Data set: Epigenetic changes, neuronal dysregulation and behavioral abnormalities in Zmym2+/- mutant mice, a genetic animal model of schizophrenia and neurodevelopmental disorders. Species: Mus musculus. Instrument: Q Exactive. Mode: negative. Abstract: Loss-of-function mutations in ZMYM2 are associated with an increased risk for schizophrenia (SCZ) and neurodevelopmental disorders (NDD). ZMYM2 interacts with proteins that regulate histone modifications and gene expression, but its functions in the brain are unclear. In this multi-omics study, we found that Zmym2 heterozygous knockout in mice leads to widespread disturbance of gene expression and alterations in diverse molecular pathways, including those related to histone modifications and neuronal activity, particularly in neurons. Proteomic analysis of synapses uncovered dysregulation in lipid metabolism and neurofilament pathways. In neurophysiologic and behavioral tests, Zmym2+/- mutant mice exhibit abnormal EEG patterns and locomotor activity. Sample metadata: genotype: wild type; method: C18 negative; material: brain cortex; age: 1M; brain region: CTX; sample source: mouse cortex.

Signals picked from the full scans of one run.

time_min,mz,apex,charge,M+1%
0.06,212.104,4.2e5,-,-
0.07,212.058,4.5e5,-,-
0.09,212.105,4.0e5,-,-
0.12,214.080,7.2e5,-,-
0.12,212.042,5.0e5,-,-
0.18,212.108,4.3e5,-,-
0.19,214.079,7.1e5,-,-
0.19,212.094,3.2e5,-,-
0.21,212.041,3.7e5,-,-
0.23,212.044,5.6e5,-,-
0.23,212.106,4.9e5,-,-
0.23,212.061,7.1e5,-,-
0.25,214.080,6.6e5,-,-
0.27,214.078,6.4e5,-,-
0.29,212.103,6.0e5,-,-
0.31,212.043,6.4e5,-,-
0.32,212.061,5.4e5,-,-
0.33,212.106,4.5e5,-,-
0.34,194.960,1.1e6,-,-
0.34,107.036,3.6e5,-,-
0.35,213.078,9.6e5,-,-
0.36,146.962,3.4e5,-,-
0.36,140.986,6.6e5,-,-
0.37,87.925,5.7e5,-,-
0.41,121.029,4.9e5,1,7
0.42,140.986,7.0e5,-,-
0.44,129.976,3.6e5,-,-
0.46,172.991,2.0e6,-,-
0.46,98.956,9.4e5,-,-
0.46,103.920,6.3e5,-,-
0.47,88.988,9.4e5,-,-
0.47,140.986,7.5e5,-,-
0.47,122.976,7.1e5,-,-
0.47,191.946,6.9e5,-,-
0.47,231.894,6.2e5,-,-
0.47,87.925,6.1e5,-,-
0.47,180.912,4.8e5,-,-
0.47,208.936,4.3e5,-,-
0.47,118.942,3.7e5,-,-
0.47,242.981,3.5e5,-,-
0.47,164.947,3.3e5,-,-
0.48,98.956,9.3e5,-,-
0.48,187.905,4.6e5,-,-
0.48,163.986,3.6e5,-,-
0.50,226.986,4.4e5,-,-
0.50,87.008,3.5e5,-,-
0.50,196.976,2.5e6,-,-
0.50,180.981,1.5e6,-,-
0.50,122.976,7.5e5,-,-
0.50,220.976,4.8e5,1,8
0.50,152.986,3.8e5,-,-
0.50,186.970,3.8e5,-,-
0.51,210.991,4.4e5,-,-
0.51,117.929,4.0e5,-,-
0.52,122.976,7.9e5,-,-
0.52,103.920,5.9e5,-,-
0.52,121.029,3.5e5,-,-
0.54,225.926,3.7e5,-,-
0.56,286.974,2.5e6,1,27
0.56,288.936,2.2e6,1,11
0.56,130.983,1.7e6,1,14
0.56,172.994,1.6e6,1,17
0.56,159.979,1.1e6,1,14
0.56,386.939,8.2e5,1,38
0.56,278.915,8.2e5,1,29
0.56,261.954,7.6e5,1,25
0.56,208.961,6.8e5,-,-
0.56,400.954,5.7e5,1,44
0.56,416.932,4.2e5,1,32
0.56,279.912,4.2e5,-,-
0.56,147.921,4.1e5,-,-
0.56,300.990,4.0e5,1,26
0.56,262.930,3.4e5,-,-
0.56,175.968,3.0e6,1,13
0.56,174.956,2.7e6,1,4
0.56,244.964,1.8e6,1,22
0.56,164.935,1.8e6,1,9
0.56,114.989,1.3e6,1,12
0.56,303.964,1.3e6,1,25
0.56,136.940,1.2e6,1,13
0.56,156.963,9.9e5,-,-
0.56,302.952,9.6e5,1,15
0.56,324.897,8.5e5,1,23
0.56,305.926,8.3e5,1,14
0.56,307.907,8.1e5,1,31
0.56,322.941,7.5e5,1,27
0.56,270.943,7.3e5,1,22
0.56,402.916,6.6e5,1,25
0.56,146.961,6.5e5,-,-
0.56,341.887,6.3e5,1,14
0.56,188.971,6.3e5,-,-
0.56,149.937,5.5e5,-,-
0.56,320.954,5.4e5,1,25
0.56,148.949,5.3e5,-,-
0.56,258.979,3.9e5,-,-
0.56,278.944,3.9e5,1,24
0.56,183.917,3.8e5,-,-
0.56,296.902,3.6e5,1,19
0.56,186.974,3.5e5,-,-
0.56,197.852,3.4e5,-,-
0.56,321.922,3.4e5,-,-
0.56,227.907,3.4e5,-,-
0.56,286.920,3.3e5,-,-
0.56,235.922,3.3e5,-,-
0.56,193.926,3.2e5,-,-
0.57,244.897,8.1e5,-,-
0.57,198.904,4.3e5,-,-
0.59,259.078,6.8e5,1,13
0.59,232.922,4.4e5,-,-
0.59,162.940,3.4e5,-,-
0.59,324.092,3.3e5,-,-
0.60,225.099,2.4e6,1,10
0.60,226.966,2.0e6,1,10
0.60,164.947,4.8e5,-,-
0.60,230.075,4.1e5,-,-
0.60,240.981,3.4e5,-,-
0.60,307.102,9.2e5,1,13
0.60,294.953,8.1e5,1,14
0.60,378.914,6.6e5,1,16
0.60,186.929,6.2e5,-,-
0.60,310.927,5.2e5,-,-
0.60,140.980,4.5e5,-,-
0.60,362.941,4.3e5,-,-
0.61,131.082,1.0e6,-,-
0.61,394.888,5.7e5,-,-
0.61,293.086,4.8e5,-,-
0.61,330.906,4.2e5,-,-
0.61,349.911,3.6e5,-,-
0.61,254.916,3.3e5,-,-
0.61,213.085,2.5e6,1,8
0.61,241.091,1.5e6,1,7
0.61,229.059,7.3e5,-,-
0.61,270.890,6.5e5,-,-
0.61,365.885,4.7e5,-,-
0.61,281.924,4.0e5,-,-
0.61,262.918,3.5e5,-,-
0.62,346.879,4.2e5,-,-
0.62,433.021,3.8e5,-,-
0.62,516.982,3.7e5,-,-
0.62,257.065,4.4e5,-,-
0.62,381.008,4.4e5,-,-
0.62,536.883,3.7e5,-,-
0.62,281.073,3.4e5,-,-
0.62,349.060,3.3e5,-,-
0.62,316.947,2.5e6,-,-
0.62,173.104,2.1e6,-,-
0.62,468.896,1.1e6,1,10
0.62,145.949,9.3e5,-,-
0.62,448.995,5.7e5,-,-
0.62,365.034,5.6e5,-,-
0.62,384.935,4.8e5,-,-
0.62,532.956,4.1e5,-,-
0.62,600.943,3.4e5,-,-
0.62,393.040,3.4e5,-,-
0.62,477.001,3.3e5,-,-
0.63,620.844,5.2e5,-,-
0.63,718.822,3.5e5,-,-
0.63,263.097,5.9e5,-,-
0.64,636.818,1.5e6,1,13
0.64,650.834,7.0e5,1,15
0.64,566.872,7.0e5,-,-
0.64,788.767,6.6e5,-,-
0.64,704.806,6.2e5,-,-
0.64,464.969,3.7e5,-,-
0.64,400.908,2.3e6,1,7
0.64,582.846,1.6e6,1,12
0.64,820.715,1.6e6,-,-
0.64,720.780,1.5e6,1,10
0.64,552.857,1.5e6,-,-
0.64,804.741,1.2e6,1,25
0.64,734.795,6.9e5,-,-
0.64,822.714,6.5e5,1,22
0.64,417.886,3.7e5,-,-
0.64,409.014,3.3e5,-,-
0.65,652.792,3.0e6,1,11
0.65,498.885,1.3e6,-,-
0.65,414.924,7.7e5,-,-
0.65,330.963,6.3e5,-,-
0.65,286.864,5.9e5,-,-
0.65,768.741,5.9e5,-,-
0.65,818.757,5.1e5,-,-
0.65,482.911,4.3e5,-,-
0.65,736.754,2.5e6,1,14
0.65,682.782,1.7e6,1,12
0.65,262.976,1.5e6,-,-
0.65,750.769,1.2e6,1,13
0.65,194.988,9.3e5,-,-
0.65,418.880,7.6e5,-,-
0.65,834.731,5.8e5,-,-
0.65,596.862,5.4e5,-,-
0.65,512.901,5.0e5,-,-
0.65,638.816,4.5e5,-,-
0.65,444.914,4.4e5,-,-
0.65,680.823,4.3e5,-,-
0.66,752.728,2.7e6,1,13
0.66,346.937,1.8e6,-,-
0.66,666.808,1.4e6,1,12
0.66,696.797,6.1e5,-,-
0.66,712.772,4.1e5,-,-
0.66,360.953,3.8e5,-,-
0.66,780.760,3.6e5,-,-
0.66,764.785,3.4e5,-,-
0.66,821.717,3.2e5,-,-
0.66,514.859,2.8e6,1,11
0.66,278.949,2.8e6,1,6
0.66,430.898,1.8e6,1,9
0.66,612.836,7.9e5,-,-
0.66,604.775,3.4e5,-,-
0.66,292.965,3.3e5,-,-
0.67,446.872,2.5e6,1,8
0.67,598.820,2.4e6,1,10
0.67,614.794,2.3e6,1,9
0.67,768.701,2.0e6,1,16
0.67,462.846,1.7e6,-,-
0.67,698.756,1.4e6,1,13
0.67,618.751,1.3e6,-,-
0.67,766.744,1.2e6,1,19
0.67,836.689,1.2e6,-,-
0.67,782.717,9.3e5,-,-
0.67,544.848,8.7e5,-,-
0.67,528.875,7.0e5,-,-
0.67,838.688,6.4e5,-,-
0.67,376.926,5.6e5,-,-
0.67,460.887,5.5e5,-,-
0.67,784.715,5.1e5,-,-
0.67,634.724,4.5e5,-,-
0.67,476.861,3.7e5,-,-
0.67,772.699,3.2e5,-,-
0.67,294.923,2.8e6,1,6
0.67,378.885,2.4e6,1,8
0.67,142.975,1.7e6,-,-
0.67,700.714,1.7e6,-,-
0.67,630.768,1.2e6,-,-
0.67,310.897,1.1e6,-,-
0.67,784.676,9.9e5,1,17
0.67,714.729,7.3e5,-,-
0.67,628.810,6.9e5,-,-
0.67,478.820,6.1e5,-,-
0.67,464.843,5.3e5,-,-
0.67,560.823,5.0e5,-,-
0.67,632.766,4.9e5,-,-
0.67,392.900,4.9e5,-,-
0.67,644.785,4.3e5,-,-
0.67,798.691,3.6e5,-,-
0.67,716.726,3.5e5,-,-
0.67,308.939,3.5e5,-,-
0.67,688.737,3.4e5,-,-
0.67,646.742,3.4e5,-,-
0.67,212.920,2.3e6,-,-
0.67,464.804,2.0e6,1,8
0.67,546.807,1.8e6,1,9
0.67,548.765,1.5e6,-,-
0.67,210.962,9.0e5,-,-
0.67,702.712,8.6e5,-,-
0.67,632.726,8.2e5,-,-
0.67,550.763,6.4e5,-,-
0.67,755.813,5.0e5,-,-
0.67,716.689,3.6e5,-,-
0.68,573.875,2.4e6,1,13
0.68,657.836,1.9e6,-,-
0.68,641.862,1.6e6,-,-
0.68,741.798,1.4e6,-,-
0.68,725.824,1.2e6,-,-
0.68,306.018,9.9e5,-,-
0.68,809.786,8.9e5,-,-
0.68,625.888,8.5e5,-,-
0.68,394.858,8.4e5,-,-
0.68,709.850,7.7e5,-,-
0.68,825.759,7.4e5,-,-
0.68,757.772,7.0e5,-,-
0.68,587.890,6.7e5,-,-
0.68,671.852,6.3e5,-,-
0.68,793.812,6.3e5,-,-
0.68,591.847,6.1e5,-,-
0.68,655.878,6.0e5,-,-
0.68,562.781,5.9e5,-,-
0.68,727.823,5.6e5,-,-
0.68,743.797,5.5e5,-,-
0.68,643.861,5.1e5,-,-
0.68,603.863,5.0e5,-,-
0.68,571.917,4.9e5,-,-
0.68,605.823,4.8e5,-,-
0.68,519.902,4.5e5,-,-
0.68,739.839,4.4e5,-,-
0.68,503.929,4.4e5,-,-
0.68,457.966,4.3e5,-,-
0.68,693.876,4.1e5,-,-
0.68,214.919,4.0e5,-,-
0.68,811.784,4.0e5,-,-
0.68,823.801,3.9e5,-,-
0.68,435.942,3.7e5,-,-
0.68,777.837,3.5e5,-,-
0.68,487.956,3.4e5,-,-
0.68,723.865,3.2e5,-,-
0.68,639.903,3.2e5,-,-
0.68,337.966,2.8e6,-,-
0.68,405.953,2.7e6,1,9
0.68,321.992,2.5e6,-,-
0.68,489.914,2.3e6,1,10
0.68,505.888,2.1e6,-,-
0.68,557.901,1.7e6,1,14
0.68,589.849,1.7e6,-,-
0.68,473.940,1.4e6,-,-
0.68,389.979,1.3e6,-,-
0.68,353.939,1.2e6,-,-
0.68,254.004,1.2e6,-,-
0.68,673.811,1.1e6,-,-
0.68,437.901,1.1e6,-,-
0.68,238.030,1.0e6,-,-
0.68,659.835,6.9e5,-,-
0.68,541.927,6.7e5,-,-
0.68,521.862,6.3e5,-,-
0.68,507.885,5.1e5,-,-
0.68,675.809,5.0e5,-,-
0.68,419.968,4.8e5,-,-
0.68,463.011,4.6e5,-,-
0.68,269.978,4.3e5,-,-
0.68,339.963,4.3e5,-,-
0.68,546.971,4.1e5,-,-
0.68,759.770,4.0e5,-,-
0.68,698.920,3.9e5,-,-
0.68,827.759,3.8e5,-,-
0.68,714.894,3.6e5,-,-
0.68,184.059,3.4e5,-,-
0.68,374.005,3.2e5,-,-
0.68,395.023,3.2e5,-,-
0.69,194.103,9.2e5,-,-
0.69,243.075,4.0e5,-,-
0.69,206.103,3.2e5,-,-
0.69,282.010,1.3e6,-,-
0.69,227.101,1.3e6,-,-
0.69,216.021,4.8e5,-,-
0.69,172.958,4.3e5,-,-
0.70,242.077,2.4e6,-,-
0.70,255.107,2.1e6,-,-
0.70,156.027,1.3e6,-,-
0.70,215.039,1.3e6,-,-
0.70,112.051,1.2e6,-,-
0.70,551.098,8.9e5,-,-
0.70,154.947,4.8e5,-,-
0.70,134.047,2.7e6,-,-
0.70,379.230,1.8e6,-,-
0.70,246.013,1.7e6,-,-
0.70,493.060,8.4e5,-,-
0.70,254.088,8.1e5,-,-
0.70,271.102,7.5e5,-,-
0.70,268.103,7.3e5,-,-
0.70,302.073,7.2e5,-,-
0.70,478.060,5.7e5,-,-
0.70,280.103,5.3e5,-,-
0.70,383.114,4.3e5,-,-
0.70,232.924,3.9e5,-,-
0.71,299.096,2.8e6,-,-
0.71,284.098,2.6e6,-,-
0.71,308.032,2.2e6,-,-
0.71,74.024,2.1e6,-,-
0.71,590.265,1.7e6,-,-
0.71,303.012,1.7e6,-,-
0.71,330.070,1.6e6,-,-
0.71,109.041,1.6e6,-,-
0.71,315.071,1.6e6,-,-
0.71,276.131,1.6e6,-,-
0.71,309.046,1.5e6,-,-
0.71,154.062,1.5e6,-,-
0.71,174.088,1.5e6,-,-
0.71,318.986,1.4e6,-,-
0.71,293.032,1.4e6,-,-
0.71,131.082,1.3e6,-,-
0.71,261.131,1.2e6,-,-
0.71,407.200,1.1e6,-,-
0.71,334.125,1.1e6,-,-
0.71,101.072,1.0e6,-,-
0.71,221.060,1.0e6,-,-
0.71,189.088,9.3e5,-,-
0.71,173.093,9.1e5,-,-
0.71,533.218,9.1e5,-,-
0.71,459.197,8.3e5,-,-
0.71,487.177,8.2e5,-,-
0.71,575.267,8.0e5,-,-
0.71,241.059,7.8e5,-,-
0.71,155.046,7.1e5,-,-
0.71,289.115,6.4e5,-,-
0.71,168.027,5.7e5,-,-
0.71,266.088,5.3e5,-,-
0.71,258.038,5.2e5,-,-
0.71,633.124,4.3e5,-,-
0.71,721.334,3.9e5,-,-
0.71,145.297,3.7e5,-,-
0.71,84.045,3.3e5,-,-
0.71,286.080,2.5e6,-,-
0.71,302.982,2.1e6,-,-
0.71,585.215,1.9e6,-,-
0.71,402.150,1.9e6,-,-
0.71,293.042,1.8e6,-,-
0.71,277.058,1.8e6,-,-
0.71,310.125,1.6e6,-,-
0.71,189.051,1.3e6,-,-
0.71,309.016,1.2e6,-,-
0.71,664.288,1.1e6,-,-
0.71,239.016,1.1e6,-,-
